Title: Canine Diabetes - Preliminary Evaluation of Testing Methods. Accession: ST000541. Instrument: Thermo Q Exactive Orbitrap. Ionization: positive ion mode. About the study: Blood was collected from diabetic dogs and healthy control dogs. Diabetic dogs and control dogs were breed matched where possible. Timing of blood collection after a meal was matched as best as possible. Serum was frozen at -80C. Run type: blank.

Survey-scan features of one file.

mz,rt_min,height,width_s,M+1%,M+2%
92.0063,15.42,9.3e4,4,-,-
89.5066,15.43,3.7e5,1,-,-
134.0709,15.43,2.0e5,3,-,-
121.0508,15.43,1.0e5,4,-,-
133.0757,15.43,1.0e5,4,-,-
135.0661,15.43,1.1e5,5,-,-
333.2992,15.43,6.4e4,4,-,-
110.9894,15.44,2.6e5,5,-,-
89.0081,15.44,3.8e5,2,-,-
81.0447,15.44,2.7e5,1,-,-
91.0083,15.45,2.9e5,2,-,-
81.5204,15.45,1.7e5,2,-,-
70.9910,15.46,1.5e5,3,-,-
407.2781,15.47,1.1e5,4,36,-
92.5031,15.47,2.4e5,4,-,-
149.0229,15.47,1.3e5,4,-,-
114.5178,15.47,8.5e4,2,-,-
89.0081,15.48,4.0e5,3,-,-
91.0083,15.48,2.8e5,2,-,-
279.1583,15.48,1.7e5,4,22,-
429.2603,15.48,8.4e4,3,-,-
81.0447,15.49,3.3e5,3,-,-
108.0557,15.49,1.8e5,4,-,-
92.0063,15.49,1.1e5,6,-,-
139.0976,15.49,7.4e4,5,-,-
89.5066,15.49,3.9e5,2,-,-
123.0792,15.50,1.6e5,2,-,-
174.0897,15.50,1.1e5,1,-,-
155.1065,15.50,6.3e4,3,-,-
91.0083,15.51,2.5e5,2,-,-
111.0539,15.51,1.4e5,5,-,-
81.5204,15.52,1.8e5,4,-,-
110.8969,15.52,7.5e4,3,-,-
141.0907,15.52,6.7e4,2,-,-
107.0602,15.52,6.2e4,4,-,-
108.0683,15.52,1.3e5,4,-,-
114.5177,15.52,6.8e4,2,-,-
442.4067,15.53,7.5e4,21,-,-
92.5031,15.53,2.4e5,3,-,-
89.0081,15.54,4.0e5,2,-,-
126.1025,15.54,3.8e5,1,-,-
101.0344,15.54,1.6e5,2,-,-
70.9910,15.54,1.6e5,1,-,-
156.0765,15.54,9.4e4,5,-,-
179.0924,15.54,6.6e4,4,-,-
89.5066,15.54,3.8e5,1,-,-
81.5204,15.54,1.8e5,5,-,-
419.2457,15.54,6.2e4,4,-,-
434.7609,15.54,1.1e5,33,-,-
110.9891,15.55,2.9e5,7,-,-
120.5272,15.56,6.7e4,2,-,-
89.5066,15.56,3.5e5,2,-,-
111.9880,15.56,9.1e4,3,-,-
111.1423,15.57,8.7e4,3,-,-
81.0447,15.57,4.1e5,2,-,-
94.0400,15.57,6.7e4,3,-,-
87.0916,15.58,2.2e5,2,-,-
836.6130,15.58,3.1e5,160,-,-
92.0063,15.58,1.0e5,1,-,-
207.0172,15.58,9.4e4,75,-,-
122.0710,15.59,3.5e5,36,6,-
128.0818,15.59,2.2e5,8,-,-
70.9910,15.59,1.8e5,2,-,-
108.0683,15.59,1.4e5,2,-,-
151.0973,15.59,1.3e5,19,-,-
311.2936,15.59,9.5e4,2,-,-
126.0660,15.59,9.1e4,42,-,-
174.0897,15.59,7.8e4,2,-,-
107.0603,15.59,7.5e4,3,-,-
155.1288,15.59,6.8e4,2,-,-
336.2773,15.59,8.2e4,6,-,-
768.5872,15.59,6.3e4,7,-,-
111.0553,15.60,7.2e4,2,-,-
435.2606,15.60,6.1e4,12,-,-
89.5066,15.60,3.5e5,1,-,-
89.0081,15.61,3.9e5,1,-,-
92.0061,15.61,9.9e4,2,-,-
93.5030,15.61,7.7e4,2,-,-
89.5066,15.61,3.5e5,3,-,-
78.9987,15.61,9.4e4,17,-,-
89.0081,15.62,4.4e5,1,-,-
110.9895,15.62,3.0e5,11,-,-
111.9866,15.62,1.2e5,31,-,-
84.0553,15.62,7.5e4,1,-,-
179.0923,15.62,6.5e4,1,-,-
81.0447,15.62,3.8e5,4,-,-
114.5179,15.62,7.6e4,7,-,-
433.2571,15.63,1.4e5,51,-,-
772.5828,15.63,7.3e4,39,-,-
81.5204,15.63,1.7e5,2,-,-
429.3721,15.63,6.5e4,15,-,-
174.9564,15.64,8.4e4,35,-,-
689.5581,15.64,1.1e5,18,-,-
126.0774,15.64,6.0e4,5,-,-
506.3602,15.65,6.8e4,11,-,-
92.5031,15.65,2.6e5,7,-,-
111.0537,15.65,1.6e5,2,-,-
83.0404,15.65,6.2e4,7,-,-
433.7612,15.66,2.4e5,58,-,-
556.1733,15.66,2.8e5,3,32,16
447.3816,15.66,6.1e4,5,-,-
371.1001,15.66,2.8e5,3,36,24
90.5258,15.66,2.3e5,22,-,-
112.0502,15.66,1.3e5,14,-,-
223.0628,15.67,9.0e4,4,-,-
537.1487,15.67,8.0e4,3,51,23
519.1379,15.67,1.7e5,3,54,37
101.5086,15.67,1.3e5,56,-,-
559.1304,15.67,1.5e5,3,48,-
91.0084,15.68,3.1e5,9,-,-
114.5173,15.68,7.4e4,2,-,-
114.5179,15.68,8.0e4,3,-,-
131.0815,15.68,7.3e4,2,-,-
140.0816,15.68,4.2e5,1,-,-
123.0790,15.68,2.2e5,1,-,-
112.0865,15.68,2.2e5,3,-,-
163.0975,15.68,1.6e5,3,-,-
136.0867,15.68,1.5e5,29,-,-
174.0897,15.68,1.1e5,4,-,-
142.0973,15.68,1.1e5,2,-,-
138.0659,15.68,1.1e5,8,-,-
179.0924,15.68,8.8e4,1,-,-
152.0464,15.68,8.6e4,4,-,-
167.0926,15.68,7.9e4,2,-,-
121.0634,15.68,7.6e4,1,-,-
155.1288,15.68,7.6e4,1,-,-
135.0791,15.68,6.5e4,1,-,-
161.0819,15.68,6.5e4,6,-,-
89.5066,15.69,3.7e5,2,-,-
81.5204,15.69,1.7e5,3,-,-
90.9766,15.69,1.2e5,74,-,-
92.0061,15.69,1.0e5,6,-,-
140.0680,15.70,9.3e4,42,-,-
91.0084,15.71,2.6e5,2,-,-
99.0916,15.71,9.0e4,2,-,-
92.0063,15.72,9.8e4,3,-,-
107.0602,15.72,8.0e4,7,-,-
133.0631,15.72,6.5e4,1,-,-
286.9056,15.72,8.6e4,38,-,-
235.2050,15.73,9.7e4,4,-,-
126.0773,15.73,6.5e4,1,-,-
100.0138,15.73,1.7e5,29,-,-
111.0542,15.73,1.1e5,2,-,-
389.2676,15.73,9.0e4,5,-,-
127.0865,15.73,7.9e4,7,-,-
81.5204,15.74,1.8e5,2,-,-
149.0819,15.74,1.3e5,23,-,-
114.5180,15.74,8.1e4,4,-,-
74.0600,15.74,4.0e5,11,-,-
92.5031,15.74,2.7e5,2,-,-
103.0501,15.74,2.6e5,118,-,-
91.0083,15.75,3.2e5,4,-,-
89.5066,15.75,3.9e5,3,-,-
110.9896,15.76,3.0e5,7,-,-
92.0063,15.76,1.2e5,5,-,-
93.5030,15.76,9.9e4,6,-,-
89.0081,15.76,3.8e5,2,-,-
129.0658,15.76,7.9e4,10,-,-
70.9910,15.77,1.8e5,13,-,-
111.0539,15.77,1.5e5,2,-,-
92.5031,15.77,2.8e5,1,-,-
111.1420,15.77,7.3e4,2,-,-
116.5238,15.77,6.6e4,2,-,-
270.2783,15.78,1.6e5,3,12,-
78.9987,15.78,1.2e5,4,-,-
110.8970,15.78,7.7e4,2,-,-
74.0600,15.78,3.7e5,8,-,-
353.2191,15.78,6.6e4,32,-,-
136.0617,15.78,6.2e4,2,-,-
367.1879,15.79,1.5e5,3,-,-
149.0229,15.79,9.6e4,4,-,-
436.2302,15.80,1.8e5,74,-,-
92.0040,15.80,6.3e4,4,-,-
422.2891,15.80,3.2e5,3,-,-
405.2623,15.80,2.3e5,3,27,-
112.0502,15.80,1.1e5,3,-,-
89.5066,15.80,3.8e5,3,-,-
427.2440,15.80,2.5e5,3,30,-
114.0912,15.81,8.1e4,30,-,-
153.1271,15.81,1.1e5,62,-,-
423.2925,15.81,9.0e4,2,-,-
109.1013,15.81,8.5e4,3,-,-
101.0114,15.81,6.7e4,3,-,-
159.0662,15.81,6.0e4,1,-,-
452.2392,15.81,2.5e5,25,-,-
135.0661,15.81,1.8e5,5,-,-
112.0482,15.81,1.3e5,11,-,-
279.1587,15.82,6.1e4,3,-,-
81.5204,15.82,1.7e5,2,-,-
792.5892,15.82,1.0e5,29,-,-
194.1172,15.82,6.0e4,4,-,-
91.0055,15.83,1.6e5,6,-,-
92.0060,15.83,1.1e5,2,-,-
371.3572,15.84,1.2e5,37,-,-
111.9872,15.84,1.2e5,15,-,-
130.0347,15.84,7.5e4,5,-,-
89.0081,15.85,3.8e5,3,-,-
112.0503,15.85,1.2e5,3,-,-
114.5179,15.85,9.1e4,7,-,-
84.0553,15.85,6.3e4,9,-,-
